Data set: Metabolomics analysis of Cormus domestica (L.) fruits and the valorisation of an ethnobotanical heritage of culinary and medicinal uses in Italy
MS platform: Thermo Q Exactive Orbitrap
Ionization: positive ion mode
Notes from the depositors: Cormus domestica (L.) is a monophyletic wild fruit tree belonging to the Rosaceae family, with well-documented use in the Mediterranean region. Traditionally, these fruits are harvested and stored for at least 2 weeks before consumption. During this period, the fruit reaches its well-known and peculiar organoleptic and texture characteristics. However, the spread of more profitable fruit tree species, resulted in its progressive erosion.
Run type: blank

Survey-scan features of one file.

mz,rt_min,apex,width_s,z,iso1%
123.0501,12.28,2.8e5,3,-,-
297.1961,12.28,1.2e6,126,-,-
174.9826,12.28,3.3e5,6,-,-
149.9718,12.28,3.1e5,14,-,-
578.8216,12.28,2.8e5,3,-,-
408.9188,12.29,5.0e5,116,-,-
306.9320,12.29,4.2e5,7,-,-
150.9687,12.29,3.1e5,2,-,-
501.3759,12.29,3.1e5,10,-,-
444.8429,12.29,2.9e5,7,-,-
73.0133,12.29,2.5e5,1,-,-
241.1407,12.29,1.3e6,128,-,-
237.1095,12.29,1.2e6,129,-,-
203.0585,12.29,3.3e5,3,-,-
90.0912,12.29,3.2e5,12,-,-
160.9898,12.29,3.1e5,4,-,-
303.1474,12.30,2.9e5,3,-,-
187.0575,12.30,7.7e5,69,-,-
231.0838,12.30,3.0e5,24,-,-
152.9691,12.31,3.2e5,2,-,-
286.9588,12.31,3.0e5,3,-,-
296.2195,12.31,3.0e5,7,-,-
149.0230,12.32,1.6e6,4,-,-
245.1284,12.32,3.4e5,3,-,-
147.0502,12.32,2.7e5,6,-,-
495.3804,12.32,5.3e5,3,-,-
238.8837,12.32,3.0e5,11,-,-
243.2873,12.33,2.9e5,13,-,-
431.9169,12.33,2.9e5,2,-,-
215.0887,12.33,2.9e5,7,-,-
177.9774,12.33,2.8e5,7,-,-
135.9925,12.33,2.7e5,3,-,-
196.0138,12.33,2.6e5,6,-,-
184.9768,12.33,3.7e5,13,-,-
176.0228,12.33,3.0e5,10,-,-
203.0425,12.33,2.6e5,3,-,-
362.2407,12.34,3.4e5,9,-,-
157.0018,12.34,3.1e5,3,-,-
575.4125,12.34,3.0e5,2,-,-
141.9583,12.35,7.0e5,4,-,-
900.8074,12.35,2.8e5,3,-,-
167.0676,12.35,3.8e5,17,-,-
314.9309,12.35,2.9e5,4,-,-
100.0756,12.35,2.7e5,2,-,-
172.1022,12.35,2.7e5,10,-,-
183.0626,12.36,7.9e5,129,-,-
241.1045,12.36,4.2e5,117,-,-
128.0697,12.36,3.1e5,2,-,-
297.2400,12.36,3.0e5,6,-,-
381.2973,12.36,2.7e5,4,-,-
295.1516,12.36,4.1e5,97,-,-
311.1828,12.36,3.7e5,45,-,-
523.6002,12.36,3.7e5,8,-,-
285.1308,12.36,3.1e5,14,-,-
278.8929,12.36,2.6e5,2,-,-
289.1773,12.37,3.7e5,10,-,-
367.2453,12.37,3.6e5,25,-,-
162.9497,12.37,3.3e5,3,-,-
384.8712,12.37,5.3e5,71,-,-
349.2347,12.37,4.2e5,115,-,-
142.0837,12.37,4.1e5,56,-,-
155.0317,12.37,3.9e5,5,-,-
652.8252,12.37,3.2e5,4,-,-
125.0959,12.37,3.0e5,3,-,-
334.9148,12.37,3.0e5,9,-,-
253.1045,12.38,5.4e5,118,-,-
155.0676,12.38,3.6e5,8,-,-
363.9295,12.38,3.3e5,3,-,-
104.0704,12.38,3.0e5,4,-,-
150.9687,12.38,2.8e5,2,-,-
245.1284,12.38,3.3e5,3,-,-
143.0677,12.39,2.8e5,4,-,-
282.0476,12.39,2.7e5,5,-,-
310.8670,12.39,3.8e5,32,-,-
149.9718,12.39,3.1e5,3,-,-
517.3706,12.39,3.1e5,11,-,-
101.0031,12.40,3.2e5,4,-,-
144.1381,12.40,2.9e5,2,-,-
326.9030,12.40,2.7e5,5,-,-
87.0776,12.40,3.3e5,11,-,-
169.0467,12.41,5.7e5,109,-,-
333.0486,12.41,5.1e5,75,-,-
271.1514,12.41,3.7e5,14,-,-
219.0264,12.41,3.3e5,20,-,-
262.9924,12.41,2.9e5,7,-,-
279.0932,12.41,7.7e5,125,-,-
123.0501,12.41,3.0e5,18,-,-
86.0963,12.42,9.8e5,121,-,-
702.8632,12.42,7.6e5,101,-,-
838.8379,12.42,4.8e5,89,-,-
89.9608,12.42,3.3e5,53,-,-
85.0759,12.42,3.0e5,2,-,-
566.8884,12.42,1.4e6,105,-,-
278.8930,12.42,3.0e5,4,-,-
206.9543,12.42,2.9e5,3,-,-
187.1263,12.42,2.6e5,2,-,-
639.4952,12.43,5.8e5,5,-,-
174.9829,12.43,3.7e5,11,-,-
212.9352,12.43,3.3e5,11,-,-
94.0650,12.43,3.0e5,6,-,-
518.8476,12.43,2.8e5,5,-,-
125.1072,12.43,3.4e5,20,-,-
128.0691,12.43,3.4e5,11,-,-
176.0228,12.43,3.0e5,4,-,-
152.0083,12.43,3.0e5,4,-,-
393.2092,12.43,2.8e5,1,-,-
444.8429,12.44,3.3e5,9,-,-
289.1774,12.44,3.1e5,3,-,-
218.9197,12.44,3.0e5,4,-,-
560.8714,12.45,1.3e6,96,-,-
255.1200,12.45,5.2e5,109,-,-
296.2197,12.45,2.9e5,3,-,-
203.0602,12.45,2.8e5,4,-,-
353.1453,12.45,8.3e5,122,-,-
282.0477,12.45,2.7e5,5,-,-
341.1569,12.46,8.3e5,128,-,-
158.0867,12.46,3.2e5,4,-,-
297.2401,12.46,3.1e5,9,-,-
179.1039,12.46,3.0e5,1,-,-
157.0019,12.46,3.0e5,6,-,-
175.0576,12.46,2.9e5,2,-,-
307.2244,12.46,2.7e5,3,-,-
349.1832,12.46,5.1e5,98,-,-
239.0887,12.46,5.0e5,120,-,-
115.0752,12.46,3.7e5,16,-,-
314.9310,12.46,3.2e5,9,-,-
363.9294,12.46,3.1e5,2,-,-
196.0137,12.46,3.0e5,6,-,-
327.1776,12.47,1.0e6,127,-,-
100.1119,12.47,5.3e5,110,-,-
125.0960,12.47,3.2e5,3,-,-
144.1381,12.47,3.1e5,3,-,-
141.9584,12.47,8.2e5,9,-,-
217.0681,12.47,7.5e5,128,-,-
174.1850,12.47,4.1e5,41,-,-
120.0559,12.47,3.3e5,10,-,-
172.1022,12.47,2.7e5,2,-,-
257.1358,12.48,3.2e5,5,-,-
267.1104,12.48,2.9e5,3,-,-
299.1465,12.48,3.5e5,28,-,-
104.0705,12.48,3.1e5,5,-,-
164.9467,12.49,3.4e5,8,-,-
378.8540,12.49,3.2e5,11,-,-
167.0677,12.49,4.1e5,15,-,-
285.1307,12.49,3.1e5,4,-,-
172.9877,12.50,7.8e5,16,-,-
249.1571,12.50,7.4e5,69,-,-
245.0783,12.50,6.3e5,125,-,-
303.8973,12.50,5.2e5,104,-,-
171.0332,12.50,3.3e5,31,-,-
147.0501,12.50,3.2e5,9,-,-
523.6003,12.50,3.0e5,2,-,-
243.2873,12.50,2.9e5,4,-,-
184.9768,12.50,3.2e5,3,-,-
167.9879,12.51,3.4e5,33,-,-
149.0230,12.51,1.5e6,2,-,-
141.9583,12.51,8.0e5,3,-,-
425.2871,12.51,2.9e5,5,-,-
281.1358,12.52,3.2e5,17,-,-
296.2197,12.52,3.2e5,3,-,-
83.0102,12.52,2.9e5,4,-,-
108.9260,12.52,2.9e5,3,-,-
160.9897,12.52,2.8e5,3,-,-
367.2453,12.52,3.3e5,9,-,-
606.4722,12.52,3.1e5,8,-,-
141.0909,12.52,3.1e5,7,-,-
286.9589,12.52,3.0e5,8,-,-
215.0523,12.52,2.7e5,3,-,-
150.9688,12.52,2.6e5,3,-,-
104.1069,12.53,3.2e5,6,-,-
337.1983,12.53,3.2e5,13,-,-
98.9612,12.53,3.0e5,5,-,-
223.0487,12.53,2.8e5,4,-,-
127.0727,12.53,2.6e5,3,-,-
136.0732,12.53,6.6e5,68,-,-
179.1038,12.53,3.0e5,3,-,-
82.9447,12.53,2.9e5,7,-,-
179.0674,12.53,2.8e5,4,-,-
393.2092,12.53,2.6e5,3,-,-
770.8505,12.54,5.7e5,96,-,-
129.0544,12.54,3.6e5,19,-,-
175.0576,12.54,3.5e5,3,-,-
302.8597,12.55,3.4e5,5,-,-
278.8929,12.55,3.0e5,4,-,-
149.0182,12.55,7.8e5,7,-,-
157.0469,12.55,6.2e5,70,-,-
116.9904,12.55,5.9e5,2,-,-
569.4305,12.55,3.3e5,2,-,-
129.0031,12.55,2.7e5,3,-,-
245.1285,12.56,3.2e5,7,-,-
174.9824,12.56,3.0e5,1,-,-
218.9197,12.56,3.2e5,9,-,-
262.9924,12.56,2.9e5,7,-,-
144.1381,12.56,2.7e5,3,-,-
501.3759,12.57,3.4e5,11,-,-
120.0559,12.57,3.3e5,12,-,-
363.9293,12.57,3.0e5,6,-,-
183.0262,12.57,2.9e5,2,-,-
209.0005,12.57,2.9e5,5,-,-
387.0566,12.58,8.8e5,109,-,-
195.0176,12.58,3.6e5,28,-,-
227.0886,12.58,3.3e5,22,-,-
440.8691,12.58,3.0e5,5,-,-
180.1356,12.58,6.5e5,121,-,-
91.0389,12.58,3.1e5,6,-,-
101.0031,12.59,3.1e5,5,-,-
201.0731,12.59,5.5e5,114,-,-
155.0316,12.59,3.1e5,7,-,-
108.9260,12.59,3.0e5,4,-,-
286.9589,12.59,3.0e5,5,-,-
307.9773,12.59,2.8e5,8,-,-
452.8585,12.60,5.7e5,58,-,-
199.0575,12.60,3.5e5,25,-,-
381.2975,12.60,3.2e5,4,-,-
241.0679,12.60,2.9e5,5,-,-
326.9031,12.60,2.7e5,8,-,-
149.0230,12.60,1.7e6,5,-,-
245.1147,12.60,8.6e5,127,-,-
213.1093,12.60,6.5e5,71,-,-
161.0564,12.60,5.2e5,54,-,-
135.9997,12.60,4.0e5,11,-,-
125.0960,12.60,3.7e5,6,-,-
476.9067,12.60,3.4e5,9,-,-
431.9168,12.60,3.0e5,6,-,-
179.0672,12.60,2.6e5,3,-,-
225.1095,12.61,1.8e6,172,-,-
172.0942,12.61,3.9e5,55,-,-
184.9768,12.61,3.8e5,3,-,-
523.5999,12.61,3.0e5,6,-,-
589.4794,12.61,3.0e5,2,-,-
197.0782,12.61,1.1e6,129,-,-
80.9477,12.61,7.4e5,58,-,-
147.0501,12.61,3.2e5,6,-,-
100.0756,12.61,2.8e5,6,-,-
237.0737,12.61,2.7e5,4,-,-
103.1310,12.62,1.4e6,140,-,-
228.9556,12.62,4.2e5,83,-,-
337.2709,12.62,3.5e5,11,-,-
287.1326,12.62,3.4e5,18,-,-
123.0916,12.62,3.3e5,5,-,-
202.9458,12.62,3.2e5,30,-,-
330.8981,12.62,3.0e5,3,-,-
243.2873,12.62,3.1e5,6,-,-
171.0738,12.63,5.3e5,118,-,-
116.9898,12.63,6.0e5,7,-,-
215.0886,12.63,3.5e5,8,-,-
128.0690,12.64,3.2e5,9,-,-
305.1571,12.65,7.9e5,136,-,-
285.1671,12.65,5.4e5,117,-,-
379.2452,12.65,3.6e5,22,-,-
174.9826,12.65,3.2e5,6,-,-
129.0031,12.65,2.9e5,6,-,-
476.9064,12.65,2.7e5,2,-,-
203.0586,12.65,4.1e5,6,-,-
832.8208,12.65,4.0e5,55,-,-
352.8970,12.66,3.7e5,7,-,-
74.0973,12.66,3.6e5,34,-,-
571.3874,12.66,3.3e5,9,-,-
160.9898,12.66,3.1e5,3,-,-
143.0677,12.66,3.0e5,3,-,-
257.1357,12.66,2.8e5,4,-,-
498.9009,12.66,2.0e6,106,-,-
448.8630,12.66,1.4e6,96,-,-
634.8757,12.66,1.1e6,102,-,-
764.8336,12.66,5.7e5,86,-,-
235.9098,12.66,4.6e5,58,-,-
615.4949,12.66,4.5e5,2,-,-
282.0473,12.66,3.5e5,3,-,-
413.3017,12.66,3.4e5,3,-,-
492.8839,12.67,1.6e6,105,-,-
204.9569,12.67,1.5e6,118,-,-
628.8587,12.67,9.8e5,83,-,-
331.2167,12.67,4.4e5,56,-,-
381.2610,12.67,4.0e5,36,-,-
74.0680,12.67,3.7e5,3,-,-
419.3149,12.67,3.7e5,38,-,-
517.3707,12.67,3.2e5,5,-,-
478.3887,12.67,3.0e5,3,-,-
184.9768,12.67,2.8e5,2,-,-
217.1044,12.67,2.3e6,130,-,-
584.8378,12.67,5.2e5,60,-,-
149.0230,12.68,2.0e6,8,-,-
216.9225,12.68,1.0e6,91,-,-
212.9353,12.68,3.9e5,21,-,-
337.1983,12.68,3.8e5,7,-,-
155.1540,12.68,3.8e5,56,-,-
90.0912,12.68,3.5e5,4,-,-
164.9466,12.68,3.4e5,4,-,-
690.8291,12.68,3.2e5,10,-,-
120.9590,12.68,2.7e5,2,-,-
560.5036,12.69,2.3e6,3,1,36
475.4142,12.69,1.8e6,3,1,39
107.0490,12.69,1.4e6,3,-,-
272.9442,12.69,1.4e6,117,-,-
590.5503,12.69,9.6e5,3,-,-
133.0397,12.69,5.1e5,7,-,-
271.1514,12.69,3.3e5,21,-,-
262.9924,12.69,3.1e5,12,-,-
562.5200,12.70,1.1e6,2,-,-
592.5298,12.70,7.2e5,2,-,-
419.3516,12.70,6.1e5,3,-,-
621.4461,12.70,5.9e5,3,-,-
516.8504,12.70,5.8e5,86,-,-
943.7350,12.70,4.9e5,3,1,78
615.4300,12.70,4.3e5,2,-,-
476.9069,12.70,3.3e5,3,-,-
297.2401,12.70,3.2e5,4,-,-
253.1408,12.70,1.8e6,128,-,-
162.9915,12.70,1.1e6,60,-,-
191.0314,12.70,6.5e5,65,-,-
338.1666,12.70,3.1e5,22,-,-
444.8431,12.70,3.0e5,11,-,-
107.9667,12.70,3.0e5,2,-,-
155.0316,12.70,2.9e5,3,-,-
213.1458,12.71,1.8e6,129,-,-
172.9876,12.71,7.8e5,20,-,-
696.8464,12.71,6.7e5,88,-,-
333.0486,12.71,3.8e5,15,-,-
606.4725,12.71,3.8e5,15,-,-
641.5110,12.71,9.6e5,3,1,46
229.1407,12.71,8.1e5,148,-,-
176.0227,12.71,3.9e5,13,-,-
184.9768,12.71,3.7e5,4,-,-
104.1069,12.71,3.5e5,8,-,-
175.0576,12.71,3.4e5,5,-,-
168.9956,12.72,1.6e6,85,-,-
380.8756,12.72,1.4e6,95,-,-
199.0938,12.72,7.8e5,87,-,-
198.1275,12.72,5.5e5,96,-,-
205.0564,12.72,5.0e5,60,-,-
238.9071,12.72,4.4e5,116,-,-
306.8945,12.72,3.3e5,4,-,-
362.2407,12.72,3.3e5,7,-,-
247.8988,12.72,3.0e5,3,-,-
249.1094,12.72,2.9e5,6,-,-
431.9169,12.72,2.6e5,2,-,-
340.9317,12.72,6.2e5,108,-,-
231.0474,12.72,5.7e5,98,-,-
135.0026,12.72,5.5e5,116,-,-
158.0963,12.72,4.6e5,107,-,-
297.1672,12.72,4.5e5,146,-,-
123.0501,12.72,2.9e5,4,-,-
167.0665,12.72,2.9e5,3,-,-
215.0887,12.72,2.8e5,3,-,-
185.0782,12.73,5.1e5,58,-,-
115.0752,12.73,3.5e5,11,-,-
281.1359,12.73,3.1e5,15,-,-
183.0263,12.73,3.0e5,3,-,-
223.0488,12.73,2.8e5,4,-,-
381.2610,12.74,3.7e5,6,-,-
174.9828,12.74,3.3e5,9,-,-
257.1358,12.74,3.3e5,5,-,-
242.2840,12.75,1.8e6,114,-,-
261.1307,12.75,1.3e6,135,-,-
227.9545,12.75,1.2e6,105,-,-
242.9253,12.75,8.1e5,60,-,-
149.0182,12.75,7.3e5,7,-,-
314.9312,12.75,4.0e5,12,-,-
413.3021,12.75,3.3e5,3,-,-
365.1056,12.75,3.1e5,9,-,-
132.1017,12.75,2.9e5,4,-,-
450.8597,12.75,8.4e5,83,-,-
295.1516,12.75,4.5e5,21,-,-
395.3035,12.75,4.4e5,61,-,-
157.0018,12.75,3.0e5,8,-,-
900.8075,12.75,3.0e5,2,-,-
288.9896,12.75,2.9e5,6,-,-
227.0887,12.75,2.7e5,1,-,-
196.0138,12.75,2.6e5,2,-,-
128.1432,12.76,7.3e5,116,-,-
287.1325,12.76,3.8e5,15,-,-
167.0673,12.76,3.6e5,3,-,-
286.9589,12.76,3.5e5,4,-,-
285.1308,12.76,3.2e5,10,-,-
299.1464,12.76,2.9e5,5,-,-
652.8258,12.76,2.8e5,6,-,-
201.0368,12.76,8.5e5,125,-,-
187.0938,12.76,4.0e5,114,-,-
202.1800,12.77,4.7e5,85,-,-
518.8474,12.77,3.8e5,29,-,-
494.5655,12.77,3.3e5,8,-,-
578.8218,12.77,3.0e5,3,-,-
337.2711,12.78,3.8e5,4,-,-
330.8977,12.78,3.5e5,8,-,-
430.2432,12.79,3.2e5,4,-,-
187.1261,12.79,2.7e5,2,-,-
296.2194,12.80,3.0e5,4,-,-
156.9540,12.81,6.3e5,45,-,-
184.9769,12.81,2.8e5,3,-,-
183.0262,12.81,2.6e5,3,-,-
141.9585,12.81,1.3e6,8,-,-
362.2410,12.81,2.8e5,2,-,-
107.9667,12.81,2.7e5,2,-,-
551.4432,12.82,8.5e5,3,1,45
133.0392,12.82,4.6e5,11,-,-
129.0543,12.82,2.9e5,3,-,-
157.0019,12.82,2.7e5,3,-,-
173.0418,12.82,8.1e5,134,-,-
571.3872,12.82,3.9e5,6,-,-
128.0698,12.82,3.0e5,4,-,-
